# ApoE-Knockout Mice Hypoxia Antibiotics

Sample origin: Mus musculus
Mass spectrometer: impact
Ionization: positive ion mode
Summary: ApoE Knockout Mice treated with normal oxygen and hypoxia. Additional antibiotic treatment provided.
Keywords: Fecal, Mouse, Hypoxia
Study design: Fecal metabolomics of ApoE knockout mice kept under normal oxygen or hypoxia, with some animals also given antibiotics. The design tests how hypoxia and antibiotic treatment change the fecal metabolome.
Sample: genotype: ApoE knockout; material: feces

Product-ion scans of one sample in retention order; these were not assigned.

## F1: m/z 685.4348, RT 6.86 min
93.0675 2
97.0704 2
115.0760 2
177.1153 2
184.0751 5
236.2360 3
250.2497 2
252.2638 2
264.2706 4
271.1415 2
283.1684 2
313.6964 2
351.3784 2
409.2631 2
438.2571 2
440.1950 2
447.2859 2
478.4663 2
490.4661 2
495.2646 2
496.2684 4
497.2657 2
508.4612 3
546.4807 3
546.8842 2
552.3333 6
553.2593 2
553.3364 4
554.3440 2
563.3683 2
608.3926 3
609.3987 5
610.4002 2
665.4565 5
680.4529 2
685.4351 100

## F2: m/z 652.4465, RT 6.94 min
109.0661 2
139.1178 2
158.0938 3
160.0784 2
164.9224 4
166.9147 2
171.1347 2
174.0937 2
175.0883 2
176.1086 5
178.1196 5
187.1003 3
218.1023 4
218.1533 100
219.1573 18
225.1055 2
234.1336 2
258.1823 3
264.8482 3
275.1797 3
282.8601 4
283.3057 4
284.2920 2
298.2117 2
365.1085 3
435.1985 3
435.2999 85
435.4094 2
436.2191 3
436.3036 28
437.3018 3
509.4366 2
581.4604 2
608.4554 2
636.4170 3
638.4406 2

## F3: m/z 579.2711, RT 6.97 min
110.0981 6
111.0824 7
115.0743 6
115.1102 7
117.0885 12
118.0883 7
121.1023 8
142.9363 20
164.9202 100
165.9276 7
166.9221 5
187.1113 7
191.1205 6
202.1183 6
257.2346 6
263.2685 9
264.2828 8
272.8034 7
294.2357 6
299.0717 6
314.2716 6
318.3161 5
453.4063 6
511.2774 6
576.4825 6
576.5338 6
577.4006 4

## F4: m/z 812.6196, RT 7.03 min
121.0672 6
132.0990 7
142.9271 6
146.9844 5
164.9295 6
184.0732 9
231.1571 6
252.2731 7
297.1566 6
307.2333 6
313.2063 7
325.2495 6
347.1619 6
350.2111 8
363.1859 8
418.3286 7
426.2592 7
466.1904 6
532.6810 8
553.5058 5
559.1282 5
582.3783 6
592.5381 6
605.5518 4
621.4257 5
622.4199 4
636.5884 5
644.4276 7
654.6102 4
756.5548 6
757.5397 5
777.5071 5
810.5580 4
812.6242 100

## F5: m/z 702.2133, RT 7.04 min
167.0553 25
223.0626 60
224.0615 14
225.0423 30
226.0448 7
227.0348 9
239.0921 7
266.9989 9
268.9808 10
281.0488 17
285.0072 33
286.0091 11
297.0819 12
299.0607 66
300.0620 18
303.0211 18
341.0167 19
342.0185 6
355.0686 100
356.0694 42
357.0654 16
359.0277 54
360.0285 33
361.0274 15
371.0996 30
372.1003 8
373.0816 15
374.0804 6
375.0809 6
415.0354 6
429.0866 22
430.0894 9
445.1176 7
447.1011 6
447.2942 7
505.3230 6

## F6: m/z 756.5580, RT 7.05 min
184.0733 9
259.1192 2
344.9763 2
351.8939 2
395.2053 1
471.9438 2
475.8149 1
502.2881 1
502.3447 2
576.4901 1
592.5382 2
696.9062 1
754.5684 1
756.5588 100

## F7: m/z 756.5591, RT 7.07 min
117.0922 3
125.0011 1
127.0713 1
141.0601 2
147.1001 1
175.1360 2
184.0746 7
268.1530 1
500.2992 1
502.3240 1
518.3177 1
576.5025 1
577.3867 1
577.4932 2
646.6440 1
678.5455 1
705.5388 1
712.4105 1
735.4868 1
738.5391 1
753.5403 1
756.5588 100

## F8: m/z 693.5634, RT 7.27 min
87.0433 6
111.0279 8
117.0908 14
167.1024 5
173.1179 5
175.1334 8
184.0730 4
191.1867 5
205.1106 6
225.0640 5
233.1751 9
283.1185 6
291.2342 7
292.3044 4
299.2579 5
307.1324 6
311.3134 5
313.1908 4
353.1767 5
353.2664 12
404.2752 6
447.2893 6
561.3658 7
563.3880 6
621.4117 4
622.4747 6
622.5314 13
679.4644 5
693.5632 100

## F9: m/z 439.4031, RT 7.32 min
91.0530 2
95.0658 2
109.1035 2
125.1256 2
134.0976 1
159.1173 2
311.2534 1
361.3095 2
422.3742 1
435.4141 2
436.7723 1
439.4020 100

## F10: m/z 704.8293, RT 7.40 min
115.0764 24
117.0898 87
157.1218 40
175.1327 100
233.1745 41
273.1884 23
291.2165 21
313.1985 22
331.2086 42
351.2130 30
351.7281 29
371.1028 25
371.2461 24
380.2461 36
389.2501 48
408.2651 22
409.2603 34
429.2878 31
432.0763 23
438.2902 40
438.7952 25
447.2943 86
467.3073 43
467.8111 21
496.3271 22
505.3331 79
506.3360 24
516.3394 20
525.3470 29
563.3668 61
564.3748 22
578.5176 21
583.8954 25
621.4169 45
679.4548 53
680.4656 29

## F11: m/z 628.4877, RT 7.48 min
95.0446 7
116.0350 7
117.0928 7
165.0907 8
223.0705 8
224.0620 7
225.0481 5
237.2144 5
241.0677 7
252.2654 5
264.2702 8
268.9773 8
282.2405 6
283.2672 5
299.0596 11
303.0070 8
311.2789 7
312.2274 8
312.3224 7
321.0291 8
355.0731 11
356.0526 7
359.0272 12
431.0850 8
453.2833 7
454.2886 9
468.7954 8
560.5013 100
561.4066 11
561.5075 37
562.5098 18
563.4965 4
603.4167 7
625.6998 9

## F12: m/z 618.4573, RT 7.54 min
82.9421 28
113.0597 26
125.9870 35
141.1097 22
146.0007 22
186.9669 24
202.1125 25
213.0752 23
248.9880 23
292.9355 22
294.9396 26
319.1265 24
331.9538 62
351.9549 37
373.9680 23
374.4057 23
393.9707 44
411.9907 26
413.9775 33
415.9611 44
435.2523 22
435.9879 27
455.9915 39
457.9750 23
475.9949 98
477.9889 49
479.0083 22
540.0076 100
540.9369 24
551.4819 38
557.1537 23
558.9978 24
560.5008 97
561.5024 39
604.4882 25
616.5278 29

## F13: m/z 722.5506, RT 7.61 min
115.0769 4
117.0892 4
119.0880 3
135.0924 5
153.9799 3
156.0378 4
158.1218 3
158.9542 5
175.1266 3
201.1710 3
230.1560 3
233.1718 3
238.2530 3
273.1685 3
303.0209 3
314.2007 3
409.2106 3
409.2630 6
438.2697 3
439.2833 4
458.8201 5
467.3094 3
468.3082 3
496.3210 3
497.3419 4
554.8953 3
560.5198 3
563.3870 5
564.3846 6
567.3436 3
583.4120 3
586.5169 14
587.5187 3
588.5196 4
613.9056 3
722.5540 100

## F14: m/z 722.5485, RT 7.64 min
99.0785 10
107.0891 10
115.0738 10
117.0885 7
185.1199 9
210.1173 9
231.1541 8
233.1715 9
234.1337 7
255.1404 8
273.1976 8
291.2159 8
293.3004 7
331.1659 7
380.7505 11
390.3548 8
407.2672 8
409.1622 7
409.2673 8
409.7667 9
409.7949 11
429.3290 11
438.7867 7
447.2929 11
448.3026 13
516.8591 8
525.8686 10
539.5244 10
586.5187 19
587.5179 10
602.8346 8
641.4181 8
653.5387 8
668.1021 8
679.4695 24
722.5508 100

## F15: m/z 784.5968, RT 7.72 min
117.0933 8
175.1303 8
177.1206 8
241.2563 7
356.0702 8
429.7776 8
451.8006 8
568.0024 7
774.7178 7
781.2609 9
782.1985 8
782.8622 6
782.9929 8
784.5873 100

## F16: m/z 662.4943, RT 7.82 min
191.1289 6
201.1345 6
226.9471 6
234.1474 13
283.2568 6
311.2968 4
340.2546 3
344.2263 6
368.3048 5
372.2353 4
379.2267 6
389.2607 5
395.6657 5
421.2791 6
495.2648 8
503.3047 5
511.3309 7
523.4698 5
551.3304 4
563.3831 7
594.3355 4
594.5061 100
595.4357 20
595.5072 51
596.5163 14
607.3862 6
616.4937 9
648.6183 6
649.4326 5
657.4755 6

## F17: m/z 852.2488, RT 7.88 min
149.0428 13
167.0544 26
221.0922 7
223.0629 43
224.0663 8
225.0443 10
226.0415 9
239.0935 8
266.9988 7
268.9782 16
281.0507 13
285.0081 23
287.0061 6
299.0626 71
300.0610 11
301.0580 12
303.0164 11
341.0158 12
355.0694 100
356.0668 41
357.0668 37
358.0676 11
359.0282 56
360.0293 13
361.0263 17
371.1022 28
372.1019 16
373.0875 19
375.0767 8
415.0307 15
429.0885 29
430.0860 22
431.0909 8
432.0872 10
445.1211 9
446.1221 14

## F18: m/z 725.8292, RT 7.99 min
115.0746 21
115.1016 12
117.0914 18
157.1292 13
158.9662 21
313.1976 27
331.2101 30
342.2159 17
371.2170 12
380.2446 28
389.2480 53
390.2487 12
409.7633 13
438.2622 12
438.2968 23
438.7863 25
447.2944 32
458.8340 14
467.3004 12
487.3256 12
496.3298 38
496.8267 20
505.3397 16
516.3470 18
524.3400 15
525.3464 20
554.3721 19
563.3734 12
577.8603 13
612.4106 14
621.4200 28
679.4647 23
680.4542 21
700.4855 12
706.4591 13
725.8286 100
